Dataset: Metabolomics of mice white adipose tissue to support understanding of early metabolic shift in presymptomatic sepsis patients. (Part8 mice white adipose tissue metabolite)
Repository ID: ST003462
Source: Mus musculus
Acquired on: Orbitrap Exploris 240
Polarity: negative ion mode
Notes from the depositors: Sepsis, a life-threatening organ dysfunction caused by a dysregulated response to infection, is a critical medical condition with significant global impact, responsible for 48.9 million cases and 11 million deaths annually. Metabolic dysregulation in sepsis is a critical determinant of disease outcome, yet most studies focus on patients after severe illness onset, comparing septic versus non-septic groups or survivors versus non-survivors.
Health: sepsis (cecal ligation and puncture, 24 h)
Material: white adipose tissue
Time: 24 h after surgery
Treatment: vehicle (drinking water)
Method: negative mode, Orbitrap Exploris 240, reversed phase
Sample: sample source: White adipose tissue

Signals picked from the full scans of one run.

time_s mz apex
433 173.082 1.4e5
433 381.116 9.5e4
434 429.272 1.2e5
434 543.265 1.0e5
434 386.230 9.8e4
434 807.900 6.6e4
435 211.098 3.4e5
435 183.005 1.3e5
435 167.108 8.4e4
435 635.414 7.9e4
435 185.082 1.8e5
435 360.239 1.2e5
435 517.171 1.0e5
435 403.178 9.9e4
435 449.183 8.4e4
435 466.173 6.5e4
436 611.414 2.6e5
436 243.124 1.5e5
436 249.032 1.4e5
436 687.376 7.3e4
437 309.963 2.6e5
437 299.935 9.3e4
437 455.324 6.8e4
437 241.039 3.9e5
437 339.956 1.9e5
437 125.097 1.7e5
437 710.410 1.5e5
437 224.027 1.3e5
437 225.025 1.1e5
437 287.023 7.4e4
437 429.251 6.9e4
437 209.079 6.8e4
437 332.020 6.3e4
437 225.008 6.0e4
438 512.346 1.3e5
439 424.224 8.2e4
439 348.051 7.5e4
439 255.070 7.0e4
440 402.261 7.5e4
440 356.255 7.4e4
440 271.166 6.8e4
441 145.087 9.5e4
441 576.304 1.2e5
441 303.145 7.4e4
441 644.292 5.6e4
442 299.026 3.6e5
442 214.145 2.7e5
443 300.026 7.7e4
443 253.192 4.0e5
443 371.255 1.1e5
443 255.062 9.5e4
443 357.197 8.5e4
444 236.096 3.1e5
445 671.436 4.1e5
445 287.198 3.1e5
445 739.423 2.9e5
445 661.407 2.7e5
445 688.426 2.3e5
445 241.039 2.1e5
445 385.962 2.1e5
445 185.082 1.5e5
445 684.413 1.2e5
445 224.027 1.0e5
445 241.073 7.5e4
445 225.025 7.1e4
446 554.393 8.8e4
446 210.077 7.4e4
447 309.102 4.2e5
448 431.030 5.9e4
449 386.230 1.2e5
449 500.223 6.8e4
449 501.330 5.7e4
449 159.103 9.7e4
450 165.979 1.8e5
450 351.138 8.1e4
451 168.103 7.1e4
452 435.958 3.7e5
453 144.962 1.1e5
453 185.118 9.9e4
453 269.085 6.0e4
453 228.161 3.4e5
453 188.951 1.3e5
453 190.948 1.1e5
453 294.066 6.4e4
453 583.333 5.9e4
455 417.213 8.8e4
455 250.976 3.1e5
455 134.987 1.9e5
455 345.155 1.1e5
455 152.035 9.5e4
455 287.150 7.0e4
457 159.103 7.7e4
459 309.102 3.6e5
459 221.082 7.7e4
459 614.414 7.6e4
459 102.934 5.9e4
459 682.401 9.1e4
459 631.404 6.8e4
460 227.129 7.5e4
461 299.198 3.2e5
461 431.229 2.2e5
461 413.191 6.5e4
461 215.129 4.0e5
462 329.085 1.2e5
462 187.134 1.1e5
462 332.057 1.0e5
462 322.028 6.4e4
463 387.099 2.4e5
463 199.134 1.6e5
463 173.118 1.3e5
463 377.070 7.5e4
463 423.075 6.4e4
464 403.945 3.4e5
464 298.047 2.3e5
464 271.192 1.9e5
464 299.044 1.5e5
464 405.943 1.4e5
464 315.058 1.3e5
464 223.028 1.1e5
464 249.113 1.0e5
464 429.051 1.0e5
464 426.952 8.4e4
464 411.979 7.8e4
464 489.973 6.8e4
465 281.027 1.5e5
465 185.118 8.4e4
465 416.207 8.3e4
466 85.947 2.6e5
466 426.968 1.1e5
466 412.192 6.9e4
466 348.220 5.7e4
467 253.144 1.2e5
467 328.904 1.0e5
467 459.980 2.9e5
468 102.934 6.3e4
469 193.087 9.2e4
469 219.951 7.5e4
469 102.949 3.6e5
469 427.989 1.4e5
469 462.878 1.1e5
470 381.987 4.0e5
470 451.969 2.1e5
470 370.003 1.6e5
470 355.029 1.4e5
470 363.924 1.4e5
470 371.958 1.4e5
470 447.981 1.3e5
470 400.972 1.2e5
470 377.947 9.6e4
470 239.060 6.9e4
470 594.217 6.0e4
471 396.891 9.0e4
471 229.144 1.4e5
471 384.861 8.7e4
471 411.881 7.1e4
471 447.134 6.9e4
471 471.837 6.3e4
472 258.916 4.0e5
472 608.809 1.3e5
472 316.875 7.8e4
473 610.809 6.0e4
473 446.161 5.7e4
473 223.902 7.8e4
474 315.181 1.2e5
475 488.238 3.1e5
475 688.752 7.3e4
477 371.901 8.5e4
477 102.934 7.7e4
478 428.070 2.1e5
478 223.134 1.3e5
478 418.041 1.0e5
478 601.762 7.2e4
479 540.822 2.5e5
479 438.099 2.0e5
479 239.067 1.1e5
479 407.169 9.7e4
479 420.038 6.5e4
479 430.067 6.1e4
479 180.067 6.0e4
479 349.867 7.9e4
480 435.206 1.1e5
481 239.129 3.4e5
481 195.139 8.9e4
481 622.707 7.0e4
482 331.249 3.3e5
482 473.996 2.2e5
482 248.887 1.3e5
482 463.967 9.3e4
482 102.934 7.1e4
483 219.951 6.7e4
483 429.988 3.2e5
483 419.959 2.3e5
483 243.160 1.7e5
483 401.993 1.3e5
483 421.956 9.4e4
483 194.082 7.7e4
483 373.953 6.8e4
484 187.134 6.4e4
484 476.831 5.9e4
485 492.195 8.5e4
